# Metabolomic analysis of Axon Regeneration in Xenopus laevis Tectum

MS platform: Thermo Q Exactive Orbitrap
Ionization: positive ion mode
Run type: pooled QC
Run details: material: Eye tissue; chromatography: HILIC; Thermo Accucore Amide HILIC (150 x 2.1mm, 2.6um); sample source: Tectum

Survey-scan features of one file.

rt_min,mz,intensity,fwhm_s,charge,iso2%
0.69,95.0621,6.5e4,16,-,-
0.69,261.2414,6.4e4,9,-,-
0.69,125.0707,5.1e4,35,-,-
0.69,401.3075,4.6e4,18,-,-
0.71,619.2811,1.4e5,23,-,-
0.71,368.1412,1.3e5,24,-,-
0.71,566.5484,1.2e5,23,-,-
0.71,603.3202,1.0e5,4,-,-
0.71,407.1341,1.0e5,9,-,-
0.73,130.1223,7.5e4,7,-,-
0.73,284.3407,7.1e4,7,-,-
0.73,477.3081,7.0e4,10,-,-
0.73,108.0572,6.9e4,14,-,-
0.73,91.0544,6.1e4,17,-,-
0.73,101.1155,5.6e4,12,-,-
0.74,83.0693,9.1e4,10,-,-
0.76,369.3501,2.2e5,14,-,-
0.76,576.3296,1.4e5,27,1,-
0.76,472.3378,1.2e5,4,-,-
0.76,497.3716,9.2e4,12,-,-
0.76,557.1772,6.8e4,5,-,-
0.76,475.3875,6.7e4,20,-,-
0.76,78.7223,5.9e4,7,-,-
0.78,444.3067,3.6e5,16,1,-
0.78,83.0681,1.4e5,10,-,-
0.78,83.0523,1.4e5,6,-,-
0.78,480.3511,6.4e4,22,-,-
0.80,245.1097,3.6e5,28,-,-
0.80,548.2984,2.6e5,21,1,-
0.80,164.0394,2.3e5,5,-,-
0.80,946.7735,1.5e5,12,1,-
0.80,526.3565,1.3e5,28,-,-
0.80,165.0475,1.1e5,19,-,-
0.80,659.5807,1.1e5,35,-,-
0.80,283.1252,9.8e4,28,-,-
0.80,450.3501,8.9e4,12,-,-
0.80,75.6078,8.3e4,24,-,-
0.80,941.5350,8.1e4,13,-,-
0.80,430.3772,7.6e4,13,-,-
0.80,809.4807,7.2e4,14,-,-
0.81,420.3302,1.7e5,63,-,-
0.81,210.0865,1.1e5,5,-,-
0.81,992.7347,6.7e4,23,-,-
0.81,776.6121,5.1e4,8,-,-
0.83,296.2936,1.3e5,15,-,-
0.83,155.1537,6.5e4,30,-,-
0.83,181.0595,6.1e4,28,-,-
0.83,316.3198,6.0e4,13,-,-
0.85,380.3355,4.6e5,30,-,-
0.85,376.2575,2.9e5,19,1,-
0.85,453.1657,2.6e5,6,-,-
0.85,398.2399,2.1e5,7,-,-
0.85,300.1234,2.0e5,9,-,-
0.85,83.0570,1.8e5,5,-,-
0.85,462.2740,1.8e5,15,-,-
0.85,698.5327,1.6e5,34,1,-
0.85,277.0817,1.2e5,30,-,-
0.85,663.4504,1.2e5,17,-,-
0.85,263.1202,1.0e5,14,-,-
0.85,594.3975,8.9e4,32,-,-
0.85,538.5171,7.6e4,14,-,-
0.85,83.0404,7.4e4,14,-,-
0.85,488.2987,7.2e4,9,-,-
0.85,698.4961,6.2e4,21,-,-
0.85,366.2473,5.9e4,6,-,-
0.85,114.0661,5.7e4,65,-,-
0.85,776.2289,5.7e4,7,-,-
0.85,394.2816,5.0e4,6,-,-
0.85,122.0711,4.8e4,12,-,-
0.87,790.5486,7.0e4,5,-,-
0.87,293.2867,4.7e4,49,-,-
0.88,400.2523,3.1e5,26,-,-
0.88,164.0395,2.9e5,8,-,-
0.88,408.3667,1.4e5,38,-,-
0.88,447.3563,1.4e5,20,-,-
0.88,422.3822,1.1e5,42,-,-
0.88,869.5289,8.8e4,29,-,-
0.90,308.2783,1.4e5,27,-,-
0.90,352.3195,1.2e5,25,-,-
0.90,455.3754,1.1e5,36,-,-
0.90,132.0764,1.1e5,16,-,-
0.90,284.3382,1.0e5,4,-,-
0.90,367.3232,1.0e5,31,-,-
0.90,540.3721,8.3e4,30,-,-
0.90,588.4445,8.2e4,32,-,-
0.90,220.0976,7.8e4,26,-,-
0.95,468.3877,4.7e5,28,1,-
0.95,868.5257,3.8e5,24,-,-
0.95,484.3822,2.4e5,19,1,-
0.95,336.3094,2.4e5,47,-,-
0.95,416.2129,1.7e5,16,-,-
0.95,207.1120,1.1e5,25,-,-
0.95,351.3284,1.0e5,26,-,-
0.95,571.4588,9.5e4,36,-,-
0.95,496.4188,9.3e4,30,-,-
0.95,800.6212,8.2e4,36,-,-
0.95,513.4171,8.2e4,26,-,-
0.95,580.3294,8.0e4,22,-,-
0.95,352.2315,7.9e4,32,-,-
0.95,557.4429,7.6e4,30,-,-
0.95,441.3598,7.5e4,30,-,-
0.95,846.4387,6.6e4,12,-,-
0.95,103.0948,6.5e4,12,-,-
0.95,590.4237,6.5e4,22,-,-
0.95,570.4188,5.7e4,17,-,-
0.97,682.4842,2.1e5,9,-,-
0.97,367.1030,1.9e5,21,-,-
0.97,614.4814,1.7e5,25,-,-
0.97,473.2628,1.6e5,24,-,-
0.97,265.0783,1.1e5,30,-,-
0.97,99.0554,1.0e5,25,-,-
0.97,499.4013,9.1e4,13,-,-
0.97,658.4708,8.3e4,30,-,-
0.97,502.3716,7.7e4,28,-,-
0.97,198.1118,6.3e4,31,-,-
0.97,98.0965,5.7e4,23,-,-
0.97,594.2608,5.6e4,10,-,-
0.99,774.6063,3.9e5,26,1,-
0.99,224.1848,3.8e5,32,-,-
0.99,206.0757,2.0e5,25,-,-
0.99,322.2939,2.0e5,42,-,-
0.99,772.5904,1.9e5,25,1,-
0.99,228.1950,1.4e5,16,-,-
0.99,381.3388,9.8e4,19,-,-
0.99,249.1046,8.5e4,28,-,-
0.99,250.1177,8.1e4,49,-,-
0.99,376.3042,7.7e4,29,-,-
0.99,786.5173,6.2e4,18,-,-
0.99,267.1481,6.0e4,8,-,-
0.99,196.0032,5.8e4,15,-,-
0.99,234.1327,5.4e4,51,-,-
1.00,221.0735,4.5e5,16,1,-
1.00,547.2781,4.2e5,16,1,-
1.00,350.3250,4.0e5,28,-,-
1.00,396.3304,3.9e5,19,1,-
1.00,164.0395,3.4e5,14,-,-
1.00,512.4138,3.4e5,19,-,-
1.00,352.3043,3.3e5,26,1,-
1.00,429.3710,2.6e5,31,1,-
1.00,206.0781,2.4e5,16,-,-
1.00,166.0857,2.3e5,34,-,-
1.00,305.1669,2.1e5,16,-,-
1.00,165.0779,1.9e5,22,-,-
1.00,746.5746,1.7e5,25,1,-
1.00,207.1584,1.7e5,34,-,-
1.00,209.0735,1.5e5,17,-,-
1.00,149.0704,1.2e5,10,-,-
1.00,126.0911,1.2e5,20,-,-
1.00,295.0999,1.2e5,16,-,-
1.00,630.4761,1.0e5,23,-,-
1.00,220.1172,1.0e5,29,-,-
1.00,658.5072,9.4e4,34,-,-
1.00,332.2781,8.3e4,35,-,-
1.00,466.4083,8.1e4,25,-,-
1.00,339.1512,7.7e4,30,-,-
1.00,802.6370,7.6e4,28,-,-
1.00,312.1329,7.5e4,13,-,-
1.00,746.5227,7.3e4,30,-,-
1.00,335.1310,6.8e4,28,-,-
1.00,221.1099,6.6e4,19,-,-
1.00,688.5177,6.2e4,29,-,-
1.00,119.0853,6.1e4,24,-,-
1.00,156.1127,6.0e4,17,-,-
1.00,467.3250,5.4e4,6,-,-
1.00,152.0813,5.3e4,25,-,-
1.00,211.1089,5.2e4,8,-,-
1.00,458.3456,5.1e4,6,-,-
1.00,252.2159,4.7e4,14,-,-
1.00,160.0963,4.5e4,9,-,-
1.02,526.4293,4.3e5,29,1,-
1.02,498.3980,2.9e5,26,-,-
1.02,570.4553,2.8e5,28,-,-
1.02,437.1917,2.5e5,10,-,-
1.02,556.4398,2.3e5,16,-,-
1.02,542.4239,1.9e5,18,1,-
1.02,528.4086,1.4e5,24,-,-
1.02,572.4346,1.4e5,15,-,-
1.02,313.0814,1.1e5,25,-,-
1.02,157.1694,1.1e5,10,-,-
1.02,83.0530,1.1e5,10,-,-
1.02,189.1015,1.0e5,18,-,-
1.02,752.5125,1.0e5,43,-,-
1.02,702.4970,9.5e4,38,-,-
1.02,644.4917,8.2e4,35,-,-
1.02,416.2754,7.6e4,31,-,-
1.02,203.0630,7.2e4,27,-,-
1.02,228.2314,6.7e4,10,-,-
1.02,433.2821,6.3e4,18,-,-
1.02,126.1275,5.0e4,13,-,-
1.04,440.3564,3.0e5,29,-,-
1.04,398.2398,1.8e5,10,-,-
1.04,83.0682,1.0e5,9,-,-
1.04,213.1378,9.0e4,35,-,-
1.04,518.3091,7.7e4,22,-,-
1.04,163.0317,7.4e4,10,-,-
1.04,284.1691,5.6e4,8,-,-
1.04,117.1021,4.7e4,9,-,-
1.06,180.0664,1.7e5,18,-,-
1.06,204.0583,1.7e5,20,-,-
1.06,795.5193,1.3e5,19,1,-
1.06,452.3928,1.0e5,32,-,-
1.06,790.5491,8.7e4,19,-,-
1.06,508.3262,5.8e4,13,-,-
1.06,415.3013,5.1e4,7,-,-
1.09,79.0295,1.8e5,274,-,-
1.09,281.1095,9.7e4,18,-,-
1.09,133.0782,7.6e4,15,-,-
1.09,211.1090,6.4e4,5,-,-
1.14,540.4239,2.7e5,18,1,-
1.14,568.4550,1.6e5,16,1,-
1.14,460.2521,1.5e5,20,-,-
1.14,230.0585,1.3e5,28,-,-
1.14,600.4657,1.3e5,14,-,-
1.14,134.0727,1.1e5,17,-,-
1.14,546.3979,7.4e4,29,-,-
1.14,612.2995,7.0e4,21,-,-
1.14,702.5332,6.8e4,20,-,-
1.14,615.4846,6.1e4,19,-,-
1.14,540.4447,6.1e4,26,-,-
1.14,674.5021,5.9e4,20,-,-
1.14,211.1087,5.1e4,7,-,-
1.16,276.1840,1.0e5,31,-,-
1.16,713.4192,9.6e4,32,-,-
1.16,106.0526,5.8e4,12,-,-
1.16,87.7075,5.6e4,8,-,-
1.16,143.1174,4.7e4,6,-,-
1.18,378.3562,6.1e4,44,-,-
1.20,272.2937,5.5e4,13,-,-
1.20,101.1156,5.4e4,8,-,-
1.20,226.1640,4.5e4,12,-,-
1.21,106.0457,6.2e4,10,-,-
1.23,83.0565,1.9e5,6,-,-
1.23,190.1431,1.3e5,54,-,-
1.25,199.0941,1.3e5,35,-,-
1.25,783.6509,9.7e4,34,-,-
1.25,316.2372,9.3e4,21,-,-
1.25,327.2994,8.3e4,35,-,-
1.25,483.2467,6.5e4,12,-,-
1.25,220.0790,6.3e4,17,-,-
1.25,200.2003,6.3e4,7,-,-
1.25,227.1746,5.8e4,21,-,-
1.25,152.0814,4.8e4,18,-,-
1.28,321.1298,3.1e5,7,-,-
1.28,411.1605,2.4e5,23,-,-
1.28,298.1274,2.3e5,34,-,-
1.28,284.3233,2.0e5,12,-,-
1.28,243.1547,1.9e5,36,-,-
1.28,279.1363,1.5e5,24,-,-
1.28,130.0860,1.3e5,90,-,-
1.28,314.2160,1.2e5,26,-,-
1.28,306.1593,1.2e5,5,-,-
1.28,810.6787,9.2e4,34,1,-
1.28,347.3125,9.1e4,37,-,-
1.28,665.4636,9.0e4,43,-,-
1.28,221.0929,8.4e4,34,-,-
1.28,402.2318,8.1e4,8,-,-
1.28,402.1683,7.8e4,15,-,-
1.28,147.0912,6.9e4,10,-,-
1.28,186.1847,6.0e4,9,-,-
1.28,211.1091,5.4e4,8,-,-
1.28,140.1065,5.2e4,17,-,-
1.28,259.2816,5.1e4,9,-,-
1.30,199.1004,3.4e5,29,-,-
1.30,277.1039,3.1e5,8,-,-
1.30,284.3221,2.0e5,17,-,-
1.30,197.0937,1.5e5,32,-,-
1.30,480.2883,1.2e5,30,-,-
1.30,233.0778,1.1e5,15,-,-
1.30,270.1900,1.1e5,42,-,-
1.30,326.2524,9.6e4,51,-,-
1.30,164.0814,7.8e4,26,-,-
1.30,299.2682,7.4e4,40,-,-
1.30,202.1430,6.0e4,27,-,-
1.30,89.0599,4.9e4,19,-,-
1.32,248.1847,1.8e5,117,-,-
1.32,285.2091,1.4e5,27,-,-
1.32,135.1012,1.1e5,34,-,-
1.32,160.0963,5.1e4,16,-,-
1.32,290.2677,4.6e4,9,-,-
1.32,166.1069,4.0e4,9,-,-
1.34,133.0855,1.1e5,60,-,-
1.35,83.0685,7.7e4,4,-,-
1.35,117.1022,5.4e4,6,-,-
1.35,128.1067,4.8e4,22,-,-
1.37,94.0654,1.7e5,71,-,-
1.37,70.0656,6.5e4,8,-,-
1.37,85.0400,4.9e4,51,-,-
1.39,168.1225,1.7e5,44,-,-
1.39,151.0960,1.7e5,30,-,-
1.39,191.1271,5.3e4,10,-,-
1.39,261.2415,5.1e4,52,-,-
1.39,199.0005,5.0e4,10,-,-
1.39,178.1068,4.5e4,13,-,-
1.44,469.4427,1.3e5,26,-,-
1.44,508.3461,8.1e4,28,-,-
1.46,283.1741,4.4e5,20,1,-
1.46,444.3303,4.3e5,49,-,-
1.46,233.2004,4.0e5,9,-,-
1.46,365.1559,3.7e5,9,-,-
1.46,664.4609,2.6e5,39,-,-
1.46,312.2885,2.5e5,9,-,-
1.46,263.0879,2.4e5,9,-,-
1.46,372.2578,2.2e5,27,-,-
1.46,472.2736,2.2e5,14,-,-
1.46,270.2782,2.1e5,9,-,-
1.46,326.3769,1.8e5,42,-,-
1.46,202.1795,1.7e5,10,-,-
1.46,338.2595,1.6e5,14,-,-
1.46,489.3598,1.5e5,49,-,-
1.46,320.2935,1.5e5,13,-,-
1.46,782.6478,1.4e5,26,-,-
1.46,479.2945,1.3e5,10,-,-
1.46,327.2000,1.2e5,17,-,-
1.46,428.2475,9.5e4,29,-,-
1.46,89.0599,8.7e4,18,-,-
1.46,119.1178,8.1e4,16,-,-
1.46,200.2002,8.1e4,19,-,-
1.46,354.1474,8.0e4,7,-,-
1.46,460.3097,7.9e4,27,-,-
1.46,401.3077,7.4e4,22,-,-
1.46,728.6005,7.2e4,17,-,-
1.46,474.2679,7.1e4,12,-,-
1.46,158.1171,6.4e4,51,-,-
1.46,183.1487,5.5e4,8,-,-
1.46,700.4182,5.3e4,19,-,-
1.51,83.0526,1.1e5,15,-,-
1.51,160.1327,1.0e5,25,-,-
1.51,130.1223,7.9e4,20,-,-
1.51,798.6422,6.9e4,19,-,-
1.51,174.1483,5.1e4,12,-,-
1.53,468.4395,4.4e5,22,-,-
1.53,282.3146,3.2e5,9,-,-
1.53,416.2263,3.0e5,18,-,-
1.53,284.3218,2.5e5,18,-,-
1.53,516.2997,2.5e5,14,-,-
1.53,353.1440,2.3e5,9,-,-
1.53,409.1819,2.2e5,9,-,-
1.53,393.2080,2.1e5,9,-,-
1.53,210.1329,2.0e5,70,-,-
1.53,284.3383,2.0e5,39,-,-
1.53,453.2080,1.5e5,10,-,-
1.53,568.3402,1.4e5,31,-,-
1.53,390.2390,1.3e5,50,-,-
1.53,445.3336,1.2e5,9,-,-
1.53,295.0872,1.1e5,16,-,-
1.53,116.0319,1.1e5,21,-,-
1.53,416.2838,1.1e5,24,-,-
1.53,147.1204,1.0e5,10,-,-
1.53,254.1588,9.9e4,45,-,-
1.53,329.2350,9.5e4,22,-,-
1.53,506.3226,9.3e4,43,-,-
1.53,238.1641,7.7e4,31,-,-
1.53,510.3619,7.7e4,17,-,-
1.53,176.0912,7.6e4,49,-,-
1.53,656.3919,7.4e4,29,-,-
1.53,269.2141,7.3e4,67,-,-
1.53,122.0711,7.2e4,8,-,-
1.53,172.1520,6.9e4,59,-,-
1.53,370.3536,5.8e4,26,-,-
1.53,157.0967,5.6e4,24,-,-
1.53,162.0756,4.5e4,39,-,-
1.53,211.1076,4.3e4,16,-,-
1.55,83.0619,4.1e5,9,-,-
1.55,524.3144,1.6e5,23,-,-
1.55,699.4250,9.9e4,19,-,-
1.55,108.0575,9.4e4,12,-,-
1.55,462.2963,9.2e4,65,-,-
1.55,386.2369,8.6e4,32,-,-
1.55,106.0526,6.7e4,91,-,-
1.55,435.2685,6.4e4,18,-,-
1.55,351.3284,4.2e4,6,-,-
1.56,129.1383,4.5e4,15,-,-
1.60,98.0966,5.0e4,52,-,-
1.60,136.0753,4.0e4,10,-,-
1.62,560.3256,3.2e5,16,1,-
1.62,400.3043,3.1e5,48,-,-
1.62,277.0767,2.9e5,20,1,-
1.62,281.0992,1.6e5,30,-,-
1.62,567.3468,1.6e5,16,-,-
1.62,523.3207,1.4e5,15,-,-
1.62,497.2339,1.4e5,8,-,-
1.62,611.3728,1.3e5,15,-,-
1.62,241.1830,1.2e5,48,-,-
1.62,557.1774,1.1e5,4,-,-
1.62,356.2781,9.9e4,44,-,-
1.62,514.2911,9.8e4,19,-,-
1.62,342.1006,9.5e4,25,-,-
1.62,436.2620,9.5e4,9,-,-
1.62,430.2631,9.5e4,8,-,-
1.62,434.2840,9.2e4,12,-,-
1.62,226.1277,7.6e4,37,-,-
1.62,517.3028,7.0e4,16,-,-
1.62,743.4504,5.3e4,15,-,-
1.62,352.2519,5.0e4,12,-,-
1.62,180.1588,4.5e4,10,-,-
1.65,234.1328,4.3e4,22,-,-
1.67,700.4183,5.4e4,32,-,-
1.67,244.2263,4.4e4,7,-,-
1.69,115.0946,3.0e4,10,-,-
1.70,328.1378,3.1e5,9,-,-
